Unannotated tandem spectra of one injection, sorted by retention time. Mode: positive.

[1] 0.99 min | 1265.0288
strong (>30%): 644.0131
medium (5-30%): 622.0195 645.0290
weak (<5%): 919.2839

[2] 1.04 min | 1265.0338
strong (>30%): 644.0091
medium (5-30%): 178.0901 458.4037 622.0232 645.0219

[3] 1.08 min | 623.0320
strong (>30%): 477.9895 540.0068 558.0175 623.0323
medium (5-30%): 289.9441 331.9534 351.9620 393.9716 413.9780 415.9713 455.9876 457.9848 475.9939 478.9912 541.0084
weak (<5%): 287.9472 353.9546 373.9644

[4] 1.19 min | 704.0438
strong (>30%): 644.0144
medium (5-30%): 125.1063 582.0213 583.0200 602.0181 622.0572 645.0235

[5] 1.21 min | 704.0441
strong (>30%): 644.0131
medium (5-30%): 582.0043 602.0226 622.0238 645.0165 685.9755
weak (<5%): 391.9755 450.8115

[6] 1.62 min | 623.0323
strong (>30%): 477.9902 540.0062 558.0162 623.0319
medium (5-30%): 289.9435 331.9547 351.9606 393.9696 413.9771 415.9740 455.9885 475.9928 541.0073
weak (<5%): 290.9260 291.9403 353.9571 395.9661 457.9810

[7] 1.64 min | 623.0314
strong (>30%): 477.9887 540.0061 558.0180 623.0316
medium (5-30%): 289.9433 331.9551 351.9591 393.9714 413.9767 415.9736 455.9880 457.9831 475.9931 541.0098
weak (<5%): 269.9361 287.9476 329.9580 478.9880

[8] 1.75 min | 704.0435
strong (>30%): 644.0121
medium (5-30%): 602.0198 622.0255 645.0092 685.9830
weak (<5%): 582.0099

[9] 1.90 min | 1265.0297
strong (>30%): 644.0094
medium (5-30%): 622.0289 645.0148
weak (<5%): 646.0157

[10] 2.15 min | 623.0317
strong (>30%): 477.9893 540.0069 558.0169 623.0323
medium (5-30%): 289.9431 331.9538 351.9622 393.9713 413.9764 415.9732 455.9856 457.9814 475.9948 541.0084
weak (<5%): 287.9471 333.9497 353.9568 478.9885

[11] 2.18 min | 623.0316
strong (>30%): 477.9894 540.0067 623.0321
medium (5-30%): 331.9530 351.9604 393.9713 413.9772 415.9726 455.9886 457.9851 475.9934 541.0073 558.0179
weak (<5%): 289.9441 353.9588 373.9678 478.9872 559.0203

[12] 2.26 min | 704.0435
strong (>30%): 644.0140
medium (5-30%): 602.0168 645.0155
weak (<5%): 622.0153

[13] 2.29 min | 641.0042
strong (>30%): 602.0196 603.0099
medium (5-30%): 357.1877 465.3755 582.0123 583.0240 640.9991

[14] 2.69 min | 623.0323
strong (>30%): 477.9897 540.0064 558.0154 623.0322
medium (5-30%): 289.9424 331.9528 351.9583 393.9698 413.9760 415.9708 455.9879 457.9814 475.9933 541.0065
weak (<5%): 395.9653 478.9875

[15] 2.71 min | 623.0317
strong (>30%): 477.9888 540.0057 623.0328
medium (5-30%): 289.9415 331.9538 351.9601 393.9699 413.9754 415.9718 455.9881 457.9842 475.9941 541.0082 558.0162
weak (<5%): 291.9379 353.9546 395.9673 559.0237

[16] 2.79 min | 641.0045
strong (>30%): 602.0223
medium (5-30%): 270.9011 532.8318 582.0132 599.9764 603.0239 641.0107

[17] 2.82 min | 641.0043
strong (>30%): 602.0247
medium (5-30%): 273.0051 440.1086 540.0025 603.0320 622.0283 631.0194 641.0060

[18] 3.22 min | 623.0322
strong (>30%): 477.9896 540.0059 558.0170 623.0324
medium (5-30%): 289.9434 331.9539 351.9613 393.9698 413.9763 415.9729 455.9885 457.9833 475.9940 541.0081
weak (<5%): 287.9463 353.9551 373.9630 559.0187

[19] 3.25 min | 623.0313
strong (>30%): 477.9889 540.0057 623.0325
medium (5-30%): 289.9427 331.9526 351.9593 393.9706 413.9766 415.9716 455.9878 457.9860 475.9946 478.9889 541.0084 558.0172
weak (<5%): 287.9478 333.9498 559.0172

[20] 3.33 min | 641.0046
strong (>30%): 602.0173 622.0396
medium (5-30%): 133.9678 169.9743 468.0848 518.0081 603.0327

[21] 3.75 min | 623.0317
strong (>30%): 477.9896 540.0060 558.0167 623.0317
medium (5-30%): 289.9425 331.9536 351.9607 393.9699 413.9770 415.9740 455.9875 457.9814 475.9932 541.0106
weak (<5%): 291.9394 353.9563 373.9640 478.9870

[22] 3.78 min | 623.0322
strong (>30%): 477.9885 540.0069 558.0159 623.0317
medium (5-30%): 289.9440 331.9529 351.9600 393.9704 413.9768 415.9727 455.9873 457.9831 475.9930 478.9849 541.0100
weak (<5%): 287.9480 373.9655 395.9675

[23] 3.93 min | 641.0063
strong (>30%): 603.2488 621.2772
medium (5-30%): 539.2696 582.0196 602.0222 604.2531 622.2441
weak (<5%): 267.0823 356.1512 477.9948

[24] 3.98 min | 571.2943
strong (>30%): 491.3368 492.3423
medium (5-30%): 113.0575 216.1352 236.0573 253.1869 367.2866 377.2785 394.1574 473.3224 474.3284 475.3260 493.3387 502.2917 520.3052
weak (<5%): 95.0572 175.1438 455.3158

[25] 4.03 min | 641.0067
strong (>30%): 485.2339 503.2461 601.2119 619.2224
medium (5-30%): 483.2405 486.2366 504.2480 521.2576 522.2611 565.1834 583.2041 584.2031 599.2202 602.2195 603.2191 618.2280 620.2272 621.2239

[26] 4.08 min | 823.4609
strong (>30%): 415.3195 433.3303
medium (5-30%): 397.3091 416.3235 434.3335 451.3408 469.3513 495.2765 513.2872 514.2905 531.2982 549.3088
weak (<5%): 417.3261 435.3370 452.3442 470.3546 496.2806 532.3005

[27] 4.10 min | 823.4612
strong (>30%): 415.3197 433.3304
medium (5-30%): 397.3091 416.3233 434.3341 435.3366 451.3411 469.3518 495.2763 513.2874 514.2906 531.2979 549.3088
weak (<5%): 417.3262 452.3442 470.3547 496.2800 550.3114

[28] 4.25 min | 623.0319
strong (>30%): 477.9887 540.0060 558.0162 623.0314
medium (5-30%): 289.9435 331.9543 351.9599 393.9699 413.9768 415.9714 455.9875 457.9825 475.9940 541.0076
weak (<5%): 269.9364 290.9272 373.9642 478.9887

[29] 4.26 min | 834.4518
strong (>30%): 415.3193 433.3296 473.3220 491.3344
medium (5-30%): 416.3231 434.3340 451.3410 469.3519 492.3365 495.2770 502.2959 513.2900 520.3093 538.3185 549.3094 556.3304 571.2899 574.3392

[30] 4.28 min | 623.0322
strong (>30%): 477.9894 540.0059 623.0314
medium (5-30%): 289.9429 331.9529 351.9597 393.9709 413.9762 415.9724 455.9878 457.9827 475.9938 541.0089 558.0167
weak (<5%): 269.9375 353.9558 478.9867 559.0176

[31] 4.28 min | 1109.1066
strong (>30%): 415.3202 433.3314 451.3423 469.3505 513.2875 549.3098 566.3347 571.2926 574.3403 937.6958 938.7003 1017.6504 1018.6545 1039.6367 1040.6423
medium (5-30%): 434.3346 491.3360 556.3296

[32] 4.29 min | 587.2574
strong (>30%): 587.2552
medium (5-30%): 569.2429
weak (<5%): 413.2355 415.3194 437.3029 469.2413 473.3242 491.3297 507.3087 508.3065 511.2057 533.2231 539.2379 551.2382 557.2441 558.0178 570.2455 585.2253

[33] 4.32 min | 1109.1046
strong (>30%): 415.3200 433.3308 434.3349 451.3423 469.3526 473.3223 491.3324 513.2870 566.3341 571.2878 937.6987 1017.6536 1018.6561 1039.6344 1040.6522
medium (5-30%): 549.3112 938.7017 1019.6592

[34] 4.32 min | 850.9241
strong (>30%): 415.3191 416.3232 433.3307
medium (5-30%): 397.3094 434.3351 435.3340 451.3373 469.3506 491.3337 495.2755 513.2860 603.2267 807.9966
weak (<5%): 379.2995 514.2974 549.3076 571.2841 604.2321

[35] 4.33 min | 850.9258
strong (>30%): 415.3211 433.3303
medium (5-30%): 253.1934 397.3083 416.3214 434.3326 451.3453 469.3580 473.3214 491.3365 495.2750 513.2883 603.2261 808.0006
weak (<5%): 239.0571 379.2955 417.3221 496.2737

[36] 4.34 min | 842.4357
strong (>30%): 415.3203 433.3300 473.3266 491.3319
medium (5-30%): 397.3057 398.3178 416.3226 417.3254 434.3323 451.3419 469.3454 474.3291 486.3874 492.3300 513.2849 566.3245 571.2853 587.2587

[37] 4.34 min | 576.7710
strong (>30%): 415.3204 416.3256 502.3008
medium (5-30%): 126.0195 220.0634 238.0749 250.1116 253.1948 255.2086 377.2851 397.3099 433.3331 469.2364 492.3365 503.3045 520.3123 549.1968 567.2059

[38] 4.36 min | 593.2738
strong (>30%): 593.2749
medium (5-30%): 142.9370 148.0025 199.1508 253.1927 379.2974 397.3107 415.3186 440.3225 453.2988 458.3215 459.3268 469.2390 471.3083 567.1992 587.2590 588.2658 591.2535

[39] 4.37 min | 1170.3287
strong (>30%): 622.0297
medium (5-30%): 415.3200 623.0359
weak (<5%): 433.3282 486.3859

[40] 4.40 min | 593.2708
strong (>30%): 416.3367 593.2724
medium (5-30%): 142.9397 153.1256 195.0056 253.1968 339.2547 417.3496 471.3019 554.5309 587.2554 591.2536
weak (<5%): 211.1133 240.9105 255.2322 280.2765 515.3482 535.2031

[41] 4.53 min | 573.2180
strong (>30%): 208.0630 236.0573 255.2093 439.2299 491.3340 520.3080 537.2003 555.2119
medium (5-30%): 126.0216 199.1458 218.0503 253.1974 409.2151 440.2345 457.2390 519.1899 521.3109 573.2167

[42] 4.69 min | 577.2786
strong (>30%): 577.2801
medium (5-30%): 142.9389 571.2681
weak (<5%): 148.0076 199.1467 213.1601 253.1921 295.2379 381.3156 415.3210 416.3204 453.2416 455.3149 461.3023 553.2537 572.2679 574.2558 575.2595

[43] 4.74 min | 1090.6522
strong (>30%): 238.0745 504.3134 522.3246 540.3336 558.3453 559.3486
medium (5-30%): 239.0781 255.2102 397.3093 415.3207 505.3184 506.3184 523.3267 541.3375 560.3522
weak (<5%): 273.2199 455.3112 524.3315

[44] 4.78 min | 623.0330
strong (>30%): 477.9901 540.0063 558.0173 623.0328
medium (5-30%): 289.9421 331.9534 351.9594 393.9710 413.9766 415.9735 455.9876 457.9832 475.9941 541.0092
weak (<5%): 287.9494 290.9278 478.9857 559.0191

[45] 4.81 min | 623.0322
strong (>30%): 477.9893 540.0064 558.0174 623.0327
medium (5-30%): 289.9435 291.9391 331.9525 351.9600 393.9695 413.9765 415.9744 455.9870 457.9841 475.9935 541.0086
weak (<5%): 269.9368 353.9540 395.9672

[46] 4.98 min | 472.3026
strong (>30%): 472.2998
medium (5-30%): 147.1103 157.0892 172.9856 176.1500 254.1971 295.2304 431.1531 454.2912

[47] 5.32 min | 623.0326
strong (>30%): 477.9890 540.0060 558.0160 623.0325
medium (5-30%): 289.9432 331.9533 351.9601 393.9720 413.9778 415.9725 455.9882 457.9835 475.9922 541.0085
weak (<5%): 290.9276 333.9486 373.9650 395.9654

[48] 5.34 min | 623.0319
strong (>30%): 477.9885 540.0059 558.0169 623.0320
medium (5-30%): 289.9442 331.9544 351.9588 393.9702 413.9760 415.9732 455.9875 457.9835 475.9929 541.0095
weak (<5%): 333.9496 353.9579 373.9652 559.0198

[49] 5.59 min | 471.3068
strong (>30%): 471.3104
weak (<5%): 157.1076 165.0054 181.0132 221.1647 250.0841 415.2463

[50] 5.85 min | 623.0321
strong (>30%): 477.9897 540.0064 558.0159 623.0308
medium (5-30%): 289.9445 331.9533 351.9617 393.9697 413.9762 415.9719 455.9860 457.9828 475.9935 541.0074
weak (<5%): 269.9369 290.9277 291.9405 559.0187

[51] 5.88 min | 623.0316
strong (>30%): 477.9891 540.0056 558.0160 623.0316
medium (5-30%): 289.9410 331.9522 351.9601 393.9705 413.9763 415.9737 455.9862 457.9836 475.9923 541.0049
weak (<5%): 353.9549 395.9647 478.9904 559.0178

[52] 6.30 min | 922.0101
strong (>30%): 922.0096
medium (5-30%): 301.1408
weak (<5%): 155.0160 299.1606 302.1432 323.1463 553.0753 565.9639 622.0390 643.9974 660.0792 677.9775 790.0111

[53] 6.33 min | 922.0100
strong (>30%): 301.1413 922.0099
weak (<5%): 302.1496 319.1510 644.0060 677.9766 789.9899

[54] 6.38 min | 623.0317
strong (>30%): 477.9895 540.0062 623.0320
medium (5-30%): 289.9431 331.9531 351.9592 393.9700 413.9766 415.9718 455.9871 475.9933 541.0090 558.0154
weak (<5%): 269.9393 333.9496 353.9556 457.9813 478.9878

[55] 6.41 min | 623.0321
strong (>30%): 477.9893 540.0056 558.0160 623.0318
medium (5-30%): 289.9428 331.9530 351.9589 353.9570 393.9708 413.9760 415.9727 455.9881 457.9838 475.9938 541.0079
weak (<5%): 290.9261 291.9406 333.9496

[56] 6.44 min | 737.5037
strong (>30%): 737.5003
medium (5-30%): 184.0732
weak (<5%): 175.0370 324.3199 485.2689

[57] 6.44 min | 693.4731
strong (>30%): 693.4761
medium (5-30%): 540.0098 622.0298
weak (<5%): 163.0944 184.0700 208.9795 229.9674 334.1100 416.7748 582.0250

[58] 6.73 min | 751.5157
strong (>30%): 751.5178
weak (<5%): 114.0646 133.0880 283.1820 519.9977 539.9958 622.0545 711.9236 729.9454

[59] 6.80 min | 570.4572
strong (>30%): 133.0863 177.1118 371.2253
medium (5-30%): 131.0413 134.0918 178.1154 221.1373 283.1740 327.2084 372.2367 491.3335 509.2801 510.2856 531.2593 532.2596
weak (<5%): 271.2036 317.0064 328.2042

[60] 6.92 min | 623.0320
strong (>30%): 477.9889 540.0068 558.0172 623.0331
medium (5-30%): 289.9444 331.9525 351.9599 373.9674 393.9692 413.9770 415.9735 455.9881 457.9864 475.9935 541.0084
weak (<5%): 125.9920 329.9577 478.9931

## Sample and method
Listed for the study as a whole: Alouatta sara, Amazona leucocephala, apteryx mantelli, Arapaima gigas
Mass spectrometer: maXis
This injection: method: Kinetex Polar C18, qTOF maXis, positive mode; extract: methanol, 6x diluted
Project: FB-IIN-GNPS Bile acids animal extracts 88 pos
